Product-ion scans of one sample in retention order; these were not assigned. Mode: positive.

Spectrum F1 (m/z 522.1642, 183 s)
(117.0356,8), (145.0268,22), (149.0594,9), (177.0139,6), (177.0546,100), (178.0565,16), (179.0610,6), (247.0945,5), (249.1312,6), (265.1487,6), (337.1064,6), (345.1100,13), (347.1582,7), (428.6635,4)

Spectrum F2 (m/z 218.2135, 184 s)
(105.0016,7), (105.0359,7), (125.0585,13), (142.1214,7), (151.8888,8), (177.0038,14), (179.0008,10), (192.9743,6), (197.0113,27), (205.0232,8), (212.9899,6), (213.0378,6), (216.0815,8), (218.2105,100)

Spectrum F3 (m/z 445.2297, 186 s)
(123.1586,9), (133.0848,8), (137.0588,30), (153.0191,10), (187.1482,8), (244.1221,11), (250.1432,56), (251.1492,8), (267.1747,32), (285.1742,8), (313.1128,9), (324.0443,12), (390.1639,8), (445.2307,100)

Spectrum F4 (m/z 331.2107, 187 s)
(95.0493,2), (105.0345,4), (135.0796,2), (149.0608,66), (150.0655,7), (203.1032,2), (329.1635,3), (329.1926,13), (331.2106,100)

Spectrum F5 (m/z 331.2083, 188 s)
(99.0791,3), (105.0327,2), (124.0906,2), (127.1188,2), (146.0133,2), (149.0595,48), (150.0647,3), (162.0668,2), (193.0897,2), (210.1400,2), (231.0536,2), (253.1421,2), (329.1982,10), (331.2083,100)

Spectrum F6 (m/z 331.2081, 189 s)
(79.0516,3), (86.0974,3), (105.0346,9), (105.0703,3), (149.0597,86), (150.0623,9), (248.7948,3), (250.0888,3), (271.0378,3), (274.0971,4), (284.0391,4), (299.8840,3), (329.1921,5), (331.2088,100)

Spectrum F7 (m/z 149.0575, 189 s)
(83.0489,3), (105.0338,11), (106.0318,6), (119.0315,6), (122.0234,5), (130.9685,4), (131.9308,4), (132.0027,3), (139.0533,3), (140.8863,3), (149.0596,100)

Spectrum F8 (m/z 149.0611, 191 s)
(83.0641,3), (85.0520,2), (105.0321,25), (106.0373,3), (130.0058,3), (130.0873,3), (131.0018,3), (134.0116,2), (149.0598,100)

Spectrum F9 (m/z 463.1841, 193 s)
(89.0597,10), (162.0608,9), (166.0930,11), (189.0636,9), (197.0177,15), (210.0958,8), (230.9424,8), (255.0413,10), (272.0680,9), (317.0894,8), (425.8535,8), (439.1694,9), (461.6516,10), (463.1792,100)

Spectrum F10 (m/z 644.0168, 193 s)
(197.0840,10), (277.1345,9), (342.1459,10), (352.2109,8), (386.2498,8), (404.2998,10), (420.1723,9), (459.9742,8), (468.4233,11), (569.7847,8), (573.9418,9), (607.2798,8), (611.7278,10), (644.0109,100)

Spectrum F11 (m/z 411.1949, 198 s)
(147.0409,40), (150.0603,14), (150.9906,11), (157.1115,14), (159.0865,13), (177.0534,100), (227.1863,11), (235.1400,13), (261.1216,15), (265.1575,23), (352.3751,11), (379.0565,11), (409.2216,16), (411.1898,23)

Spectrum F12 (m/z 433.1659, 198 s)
(152.9826,8), (159.1178,8), (165.0054,8), (173.1302,8), (227.9432,8), (266.0509,8), (287.1653,9), (313.1831,8), (362.6967,11), (366.2405,8), (391.0341,12), (392.8749,8), (413.8277,11), (433.1713,100)

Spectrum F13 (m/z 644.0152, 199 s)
(149.0555,12), (179.1037,7), (198.0106,7), (292.9697,8), (323.0971,7), (516.0865,7), (522.1807,7), (552.0637,9), (556.2632,7), (556.8485,7), (571.0565,8), (641.3222,9), (642.0145,8), (644.0077,100)

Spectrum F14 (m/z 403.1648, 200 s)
(86.0983,7), (97.0294,6), (97.0885,7), (157.0885,8), (172.1273,8), (197.1372,8), (254.1064,7), (338.1370,7), (346.1869,7), (357.7395,7), (363.0957,7), (382.0637,7), (385.0632,7), (403.1632,100)

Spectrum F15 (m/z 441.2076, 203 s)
(126.0614,9), (145.0299,16), (154.9978,6), (177.0542,100), (178.0565,10), (181.0213,6), (235.1509,7), (250.0536,7), (265.1585,34), (266.1547,12), (311.1663,7), (357.0463,9), (424.0494,6), (441.2022,38)

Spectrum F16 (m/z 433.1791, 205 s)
(142.9990,5), (174.0919,6), (229.1373,6), (233.1703,7), (245.1026,7), (252.0871,6), (258.0692,6), (325.0435,8), (357.9219,11), (369.1916,9), (381.2698,7), (417.0188,7), (431.2224,9), (433.1751,100)

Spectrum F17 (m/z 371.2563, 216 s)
(133.1034,11), (159.1202,12), (160.1345,16), (185.1337,12), (197.1375,12), (225.1664,10), (237.1638,19), (320.3591,10), (335.2361,16), (339.0034,12), (353.2505,100), (354.2513,35), (358.0153,17), (371.2615,66)

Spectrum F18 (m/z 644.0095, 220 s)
(157.0574,9), (171.1154,8), (241.9879,8), (277.0848,8), (331.1868,8), (350.1044,8), (427.9870,8), (502.2324,14), (527.2679,14), (558.2457,8), (564.8656,8), (641.2420,13), (642.2636,14), (644.0124,100)

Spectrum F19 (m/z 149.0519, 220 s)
(84.1033,21), (95.0513,32), (105.0321,100), (118.9258,26), (122.0133,39)

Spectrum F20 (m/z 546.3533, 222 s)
(111.0736,6), (156.0778,16), (176.1104,6), (215.1478,5), (337.1047,15), (430.2580,6), (468.1108,6), (492.3167,16), (510.3342,10), (523.0325,6), (528.3473,11), (529.3860,6), (544.3428,5), (546.3591,100)

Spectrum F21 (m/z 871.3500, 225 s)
(86.0930,9), (217.1165,8), (239.1182,8), (243.1950,10), (247.1050,8), (293.0847,8), (374.0065,8), (434.1895,8), (457.1840,10), (622.0389,11), (707.0379,8), (764.0961,10), (855.2924,12), (871.3518,100)

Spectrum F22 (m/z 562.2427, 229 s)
(85.0326,14), (145.0287,15), (145.0622,10), (175.0297,16), (177.0534,100), (201.0730,10), (234.9422,12), (263.0760,11), (325.6663,11), (326.9916,10), (445.9995,12), (459.2432,10), (499.9901,11), (559.3033,14)

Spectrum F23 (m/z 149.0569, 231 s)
(92.0568,3), (95.0482,8), (105.0293,26), (106.0381,4), (122.0159,4), (129.9814,3), (131.0051,4), (131.9691,4), (149.0601,100)

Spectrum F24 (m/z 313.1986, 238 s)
(85.0274,3), (100.0431,3), (149.0588,100), (150.0650,4), (189.0602,3), (190.1507,3), (224.0293,3), (255.1567,5), (271.1502,7), (277.9642,4), (288.0787,3), (289.1476,4)

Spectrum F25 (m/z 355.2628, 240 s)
(85.0272,12), (153.1363,8), (159.1168,9), (175.1468,12), (177.1234,10), (199.1579,11), (207.1347,9), (228.1775,10), (241.1928,9), (247.1696,8), (249.1850,8), (323.6567,9), (353.2364,14), (355.2603,100)

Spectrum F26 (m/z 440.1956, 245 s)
(145.0292,19), (174.0036,3), (177.0545,100), (178.0579,14), (265.1502,5), (291.1352,4), (297.1039,4), (308.0697,4), (325.1073,11), (326.1078,4), (351.0872,6)

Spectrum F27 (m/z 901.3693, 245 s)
(152.0443,6), (199.1474,6), (245.9268,6), (261.0984,6), (336.0249,6), (388.9625,8), (393.2474,7), (399.2186,6), (412.0851,8), (428.4633,7), (490.9816,6), (601.6860,6), (818.8810,6), (901.3616,100)

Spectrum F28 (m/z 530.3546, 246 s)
(110.0723,19), (156.0773,25), (177.0689,10), (208.1247,10), (381.3151,22), (399.2982,11), (417.3338,17), (470.7212,10), (472.0909,11), (494.3350,17), (512.3438,19), (522.1417,11), (528.3434,15), (530.3588,100)

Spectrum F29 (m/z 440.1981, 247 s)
(145.0284,23), (177.0554,100), (178.0562,5), (308.0652,8), (325.1089,4), (351.0829,9)

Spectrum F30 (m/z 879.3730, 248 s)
(177.0547,68), (178.0591,18), (249.1074,11), (291.1386,13), (307.0952,14), (308.0768,19), (325.1137,24), (351.0853,33), (439.1870,44), (441.1926,15), (537.5858,12), (703.3339,12), (704.3483,18), (879.3837,100)

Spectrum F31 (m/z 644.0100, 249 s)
(104.0501,8), (136.0715,9), (235.1521,11), (256.0548,8), (259.1208,9), (331.1574,14), (383.1804,10), (420.0791,10), (445.0455,9), (459.3193,8), (506.2399,9), (543.0119,10), (594.5350,9), (644.0109,100)

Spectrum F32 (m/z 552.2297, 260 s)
(161.1317,7), (267.0861,10), (395.2275,18), (396.2336,8), (413.2363,62), (414.2326,9), (449.2654,8), (483.0555,8), (493.1968,31), (511.2039,24), (512.2080,10), (529.2161,100), (530.2175,18), (550.4007,9)

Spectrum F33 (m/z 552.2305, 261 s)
(172.9422,8), (395.2281,15), (413.2361,46), (414.2373,16), (431.2490,33), (493.1923,23), (494.1932,9), (511.2109,32), (512.2134,9), (529.1439,11), (529.2132,100), (530.2161,22), (531.2003,8), (552.2311,8)

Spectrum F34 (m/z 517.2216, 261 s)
(142.9409,49), (155.0874,9), (159.0787,17), (171.1019,11), (244.2224,16), (253.2004,9), (318.0602,10), (342.0309,12), (355.1347,11), (381.3153,20), (383.3004,11), (416.3090,17), (472.3225,13), (517.2203,100)

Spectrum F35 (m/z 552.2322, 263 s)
(337.1081,5), (349.1705,5), (395.2295,11), (413.2406,23), (414.2411,10), (431.2482,27), (449.2580,6), (493.1924,25), (511.2039,24), (529.2138,100), (530.2186,31), (531.2229,15), (547.2304,6), (552.2318,6)

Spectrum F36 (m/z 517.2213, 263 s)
(142.9416,100), (162.1145,10), (171.1136,10), (175.1522,11), (180.1137,12), (208.1011,10), (248.1388,10), (381.3190,9), (404.0712,9), (430.1347,11), (438.0519,9), (483.3271,9), (515.2664,11), (517.2233,59)

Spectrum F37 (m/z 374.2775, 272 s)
(145.1013,5), (159.1172,7), (171.1167,4), (199.1492,6), (213.1639,7), (227.1804,4), (239.1798,11), (245.1541,7), (254.2029,6), (337.2534,7), (355.2638,100), (356.2671,29), (357.2700,5), (374.2781,9)

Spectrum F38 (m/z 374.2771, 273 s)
(145.1018,5), (159.1167,6), (185.1327,4), (199.1483,5), (213.1645,7), (227.1808,4), (239.1796,9), (245.1548,7), (254.2034,6), (273.1859,4), (337.2522,6), (355.2636,100), (356.2664,26), (374.2786,13)

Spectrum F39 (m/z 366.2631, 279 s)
(97.0611,37), (145.1041,42), (223.1014,32), (264.1682,36), (264.9813,35), (266.2796,34), (283.2491,36), (296.1099,35), (301.1246,33), (335.0823,34), (351.9984,38), (364.3109,51), (364.4174,43), (366.2655,100)

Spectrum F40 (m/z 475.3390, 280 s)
(80.9470,17), (120.0782,8), (176.0676,9), (187.1424,8), (247.7786,12), (279.2955,11), (300.1358,10), (333.1345,9), (391.7157,12), (397.1901,9), (420.1409,10), (431.2415,11), (443.1653,10), (475.3380,100)

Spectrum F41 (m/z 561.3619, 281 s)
(85.0288,9), (86.0956,11), (166.9206,9), (173.1122,8), (201.1611,8), (277.0939,9), (287.9459,9), (335.8724,15), (345.0411,8), (368.3363,9), (408.1874,9), (501.1365,10), (543.3794,9), (561.3630,100)

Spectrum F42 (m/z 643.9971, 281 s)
(166.0906,72), (195.8524,72), (302.0111,72), (328.0683,82), (369.3095,80), (425.8315,82), (466.2203,100), (471.2734,80), (472.3031,72), (502.2277,78), (537.2515,100), (602.9242,72), (624.3141,100), (641.2220,70)

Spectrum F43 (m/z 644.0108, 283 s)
(101.0714,10), (181.0256,10), (221.1339,9), (365.1127,8), (406.8694,9), (412.0198,10), (482.7055,10), (493.0826,9), (511.8530,8), (553.1059,9), (568.5093,8), (573.0415,9), (622.0016,8), (644.0099,100)

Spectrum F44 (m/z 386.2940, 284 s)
(83.0900,4), (85.0239,5), (95.0743,8), (109.1044,12), (183.1803,5), (189.1554,4), (240.0534,4), (286.1169,5), (310.1701,5), (358.2402,5), (366.1969,5), (368.8506,5), (384.2696,9), (386.2892,100)

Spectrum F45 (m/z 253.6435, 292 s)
(88.0373,10), (143.0511,8), (167.0903,11), (177.1666,9), (178.1018,23), (200.1154,9), (206.1144,29), (210.1261,9), (215.1231,37), (217.1237,8), (224.1252,100), (233.1307,70), (236.1407,7), (244.2429,10)

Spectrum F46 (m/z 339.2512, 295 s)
(337.1058,12), (339.2509,100)

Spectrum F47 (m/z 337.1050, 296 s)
(146.8957,1), (149.0626,1), (204.0311,1), (207.1715,1), (233.0590,1), (236.0195,1), (245.2352,1), (248.0182,1), (284.0475,1), (291.0336,1), (296.1570,1), (301.0909,1), (304.3357,1), (337.1053,100)

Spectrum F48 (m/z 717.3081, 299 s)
(121.9182,8), (212.1284,7), (239.1178,6), (254.1329,6), (299.1028,10), (299.1385,100), (300.1427,16), (317.1865,6), (358.6596,6), (430.9223,6), (431.1826,19), (432.1818,8), (585.2755,10), (625.3743,6)

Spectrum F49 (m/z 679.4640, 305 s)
(184.0722,3), (309.1277,2), (337.1079,6), (338.1042,4), (365.1347,13), (366.1428,6), (437.4784,3), (469.0686,3), (529.9696,3), (538.5415,4), (641.4230,3), (676.3206,3), (676.5117,3), (679.4621,100)

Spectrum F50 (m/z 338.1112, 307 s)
(93.0712,4), (178.0992,4), (181.0804,4), (185.0703,4), (188.0164,4), (196.0853,6), (208.0847,4), (253.1314,5), (254.9038,8), (257.1512,4), (260.9616,4), (292.0607,5), (300.1964,4), (338.1093,100)

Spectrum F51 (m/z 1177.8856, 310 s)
(339.2681,4), (357.2791,100), (358.2824,27), (359.2858,3), (375.2889,10), (785.5930,34), (786.5972,18), (787.6000,5)

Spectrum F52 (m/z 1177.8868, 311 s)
(339.2697,3), (357.2795,100), (358.2826,26), (359.2853,3), (375.2898,11), (785.5936,35), (786.5961,17), (787.6003,5)

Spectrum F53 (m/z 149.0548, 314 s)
(105.0330,24), (125.0039,8), (132.0995,5), (134.0661,7), (149.0585,100)

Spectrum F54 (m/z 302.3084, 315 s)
(88.0411,6), (109.1006,7), (113.0627,7), (147.1188,6), (156.0846,6), (197.1021,7), (201.1602,7), (212.0168,7), (244.8794,8), (249.0198,7), (280.7001,15), (283.2654,7), (284.2994,7), (302.3054,100)

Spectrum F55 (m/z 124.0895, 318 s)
(81.0697,3), (83.0609,4), (107.0582,2), (116.9775,3), (124.0878,100)

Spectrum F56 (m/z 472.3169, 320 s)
(80.9472,84), (117.0533,80), (127.0712,70), (156.0388,80), (179.0691,75), (241.0838,75), (248.1517,77), (289.0208,77), (397.3223,82), (398.3070,100), (425.7279,77), (430.2499,80), (469.2830,73), (469.3126,86)

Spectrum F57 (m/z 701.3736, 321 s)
(163.0625,9), (184.0760,11), (239.0567,6), (297.1236,6), (404.1891,7), (539.3217,12), (540.3259,6), (595.0305,8), (602.7246,8), (634.0031,9), (644.0131,13), (663.1464,9), (699.3499,8), (701.3752,100)

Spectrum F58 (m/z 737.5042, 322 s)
(137.0683,6), (159.9671,5), (163.1535,5), (284.2927,5), (346.2722,6), (397.1913,5), (456.9701,5), (467.2603,5), (558.7531,5), (613.9008,5), (634.2048,6), (664.2541,5), (735.4860,7), (737.5043,100)

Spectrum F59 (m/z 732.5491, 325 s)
(117.0906,87), (123.0699,20), (175.9559,27), (179.0863,20), (201.0692,22), (336.1244,22), (344.0806,27), (399.9987,25), (431.2848,21), (495.7445,23), (525.0776,30), (529.2792,24), (562.7634,20), (732.5543,100)

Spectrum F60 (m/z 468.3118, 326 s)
(85.0298,10), (104.1076,17), (125.0030,19), (181.0267,10), (184.0730,70), (220.1157,10), (229.2008,16), (290.0617,10), (327.2953,9), (337.1102,13), (399.0307,10), (414.1508,9), (424.1393,9), (468.3076,100)

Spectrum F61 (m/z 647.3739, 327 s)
(164.1062,6), (181.0172,6), (193.1160,8), (207.1093,6), (268.2112,8), (337.1053,100), (346.0395,7), (471.0918,7), (471.3458,32), (508.5132,12), (564.0196,10), (603.6132,6), (644.0134,7), (647.3715,31)

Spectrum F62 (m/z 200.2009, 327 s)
(88.0741,10), (114.0896,7), (115.9746,5), (137.0609,9), (138.9728,12), (153.9433,10), (177.9590,5), (178.0840,8), (194.0455,8), (200.2032,100)

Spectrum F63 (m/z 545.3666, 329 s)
(184.0774,9), (275.9954,6), (337.1085,8), (370.2924,6), (428.0893,5), (437.4955,5), (503.2749,5), (503.3185,13), (503.3565,7), (508.1837,5), (542.2269,5), (542.3066,6), (543.2617,5), (545.3672,100)

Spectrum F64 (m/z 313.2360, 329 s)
(105.0342,8), (109.1072,6), (125.0318,6), (137.1295,5), (149.0181,6), (149.0596,100), (150.0648,6), (171.0757,5), (176.8958,6), (204.0570,6), (215.0285,5), (295.2280,6), (311.1958,7), (313.2346,62)

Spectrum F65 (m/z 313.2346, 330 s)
(105.0329,11), (127.1111,4), (139.1162,5), (149.0210,5), (149.0592,100), (165.1030,4), (186.9505,6), (199.0939,5), (211.1110,4), (278.2182,6), (288.1175,4), (293.1883,7), (293.2140,8), (313.2379,48)

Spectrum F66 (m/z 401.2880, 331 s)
(127.0374,5), (133.0630,19), (145.0496,6), (177.0188,9), (211.1938,7), (239.2390,6), (304.1065,6), (344.2965,6), (383.3352,7), (399.0818,6), (399.2238,9), (399.3090,36), (399.4136,6), (401.2869,100)

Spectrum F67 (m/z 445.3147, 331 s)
(117.0655,13), (165.0945,8), (167.0878,9), (168.2187,9), (371.2342,8), (380.3123,8), (390.0886,10), (406.1655,12), (417.7984,9), (443.1680,11), (443.2359,12), (443.2783,9), (443.3368,17), (445.3134,100)

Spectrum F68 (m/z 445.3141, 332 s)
(164.0731,8), (166.0553,6), (208.9675,7), (239.0346,6), (288.2893,10), (293.2113,6), (323.2841,6), (373.7334,7), (392.3088,9), (422.2325,6), (443.1829,6), (443.2189,6), (443.3240,10), (445.3172,100)

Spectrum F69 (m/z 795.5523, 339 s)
(142.9391,5), (183.0985,3), (217.0356,2), (242.9930,2), (348.8874,3), (366.9267,2), (441.2841,3), (497.7428,2), (710.0057,4), (711.1687,3), (792.4233,3), (792.5953,2), (793.5816,4), (795.5455,100)

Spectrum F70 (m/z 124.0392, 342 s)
(91.9699,100), (105.0453,77)

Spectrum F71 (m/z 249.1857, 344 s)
(83.0840,7), (106.1137,11), (124.0865,7), (125.0936,10), (136.9284,8), (175.1111,10), (187.0048,7), (188.1043,14), (193.1230,16), (197.0065,7), (226.0527,8), (233.1270,9), (246.1382,9), (249.1870,100)

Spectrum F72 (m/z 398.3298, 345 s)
(85.0293,41), (100.1112,8), (147.1184,8), (264.1169,8), (278.8262,9), (295.2176,7), (298.9536,7), (318.9288,8), (329.1999,7), (337.1003,10), (341.2069,22), (379.3121,16), (396.3081,85), (398.3282,100)

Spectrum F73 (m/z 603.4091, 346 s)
(123.0805,6), (252.1256,6), (298.3243,7), (341.3049,46), (342.3146,9), (467.1500,8), (489.4584,8), (557.2847,7), (566.2795,7), (583.3282,8), (584.3279,7), (601.1812,8), (601.3731,15), (603.4058,100)

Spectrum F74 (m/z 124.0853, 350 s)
(84.0633,3), (124.0871,100)

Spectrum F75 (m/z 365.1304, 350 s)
(84.9613,49), (154.9440,56), (155.0664,63), (158.9655,51), (164.9308,56), (186.0904,51), (190.0586,54), (193.0808,49), (205.1062,58), (220.0561,58), (293.0159,91), (307.2247,79), (319.1973,84), (359.1788,100)

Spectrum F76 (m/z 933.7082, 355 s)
(319.1953,9), (337.2055,42), (338.2088,7), (343.2230,25), (355.2163,100), (356.2198,18), (373.2247,5), (635.4564,74), (636.4605,29), (637.4637,9)

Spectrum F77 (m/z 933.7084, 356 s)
(319.1932,9), (337.2052,38), (338.2099,7), (343.2237,21), (355.2164,100), (356.2190,21), (357.2204,3), (373.2269,5), (635.4574,95), (636.4603,38), (637.4592,10)

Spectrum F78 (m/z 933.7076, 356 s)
(319.1962,12), (337.2068,35), (338.2109,8), (343.2227,10), (355.2165,100), (356.2183,22), (357.2206,4), (373.2240,7), (635.4576,85), (636.4602,35), (637.4662,6)

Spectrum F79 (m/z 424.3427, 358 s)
(85.0284,38), (86.0308,2), (97.0998,4), (137.0975,2), (175.1411,3), (180.9853,5), (252.2697,4), (337.2048,10), (338.1985,3), (355.2163,15), (356.2074,4), (365.2292,4), (422.3299,24), (424.3459,100)

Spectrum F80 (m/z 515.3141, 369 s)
(86.0979,10), (104.1070,56), (146.9851,6), (184.0744,10), (313.2755,16), (314.2789,6), (459.2487,100), (460.2572,11), (461.2516,3), (478.3295,5), (479.3391,4), (515.3159,45)

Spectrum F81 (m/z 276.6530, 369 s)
(104.1055,37), (118.9217,44), (122.0213,37), (125.0974,40), (136.0811,44), (137.1307,37), (169.0388,44), (184.0724,71), (194.9888,53), (240.1177,57), (254.9880,50), (257.0505,46), (268.1430,100), (275.0963,56)

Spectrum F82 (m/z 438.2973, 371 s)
(81.9616,12), (112.0812,9), (115.0892,10), (158.1007,18), (175.1214,17), (266.2829,43), (267.2838,24), (313.2654,15), (353.1978,9), (380.2708,11), (380.3169,13), (420.2936,11), (422.3499,10), (438.3028,100)

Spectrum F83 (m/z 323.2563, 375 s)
(93.0213,5), (107.0309,4), (107.0870,4), (112.0283,5), (121.0359,10), (131.0010,6), (217.1293,30), (223.0477,7), (247.2423,7), (265.2504,9), (267.1656,8), (283.2636,7), (303.1835,14), (323.2557,100)

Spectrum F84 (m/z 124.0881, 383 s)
(97.0751,2), (97.0994,2), (124.0874,100)

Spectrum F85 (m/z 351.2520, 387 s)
(87.0431,77), (115.0081,67), (121.1024,67), (131.0003,54), (151.1022,92), (155.1061,61), (261.2190,100), (279.0151,59), (309.0982,74), (333.2756,51), (336.2538,54), (347.0851,61), (349.1705,79), (349.2614,85)

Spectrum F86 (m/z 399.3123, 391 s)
(85.0262,27), (155.1764,4), (172.9507,4), (191.1042,5), (283.2468,5), (305.1805,8), (332.6888,5), (341.2744,12), (343.3030,4), (366.9964,5), (371.9459,5), (373.2374,5), (379.3222,5), (399.3082,100)

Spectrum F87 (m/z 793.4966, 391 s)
(89.0622,6), (109.0630,6), (124.9403,6), (152.0085,6), (184.0751,10), (365.2373,6), (502.3592,7), (631.3296,6), (702.4828,6), (737.2728,6), (747.4838,20), (768.0582,7), (790.5649,12), (793.4899,100)

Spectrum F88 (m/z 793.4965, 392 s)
(87.0452,7), (140.0706,7), (184.0719,12), (264.1842,6), (337.0779,6), (383.1695,6), (384.0600,6), (399.1736,7), (428.3280,8), (558.8947,6), (747.4879,17), (765.5990,6), (787.2744,6), (793.4919,100)

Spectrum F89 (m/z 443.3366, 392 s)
(100.0757,4), (130.0491,4), (136.0775,11), (137.0771,5), (167.0828,4), (176.1235,5), (182.0802,11), (192.0018,6), (192.8949,7), (195.1190,5), (332.2250,4), (374.0024,5), (441.3752,6), (443.3356,100)

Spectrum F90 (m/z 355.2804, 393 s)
(88.0385,7), (99.9867,5), (121.1026,4), (122.0278,6), (135.1195,4), (161.1016,5), (177.9992,5), (198.1036,4), (247.0499,4), (248.9723,7), (331.3114,5), (347.2530,4), (353.2359,5), (355.2835,100)

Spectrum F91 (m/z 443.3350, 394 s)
(107.0876,4), (142.9628,3), (165.1020,3), (179.0630,3), (195.2152,3), (270.2256,3), (299.2657,3), (329.2122,3), (353.0066,3), (355.9125,3), (356.8930,3), (441.3438,6), (441.3838,7), (443.3348,100)

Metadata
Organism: Homo sapiens
Instrument: impact
Study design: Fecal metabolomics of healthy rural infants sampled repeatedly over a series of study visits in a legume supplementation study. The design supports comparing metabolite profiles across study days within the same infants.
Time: day 0
Extract: ethanol-water (9:1)
Method: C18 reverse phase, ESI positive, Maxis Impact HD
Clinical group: healthy
Material: feces
Study: Malawi Legume Study
Keywords: Stool, metabolomics
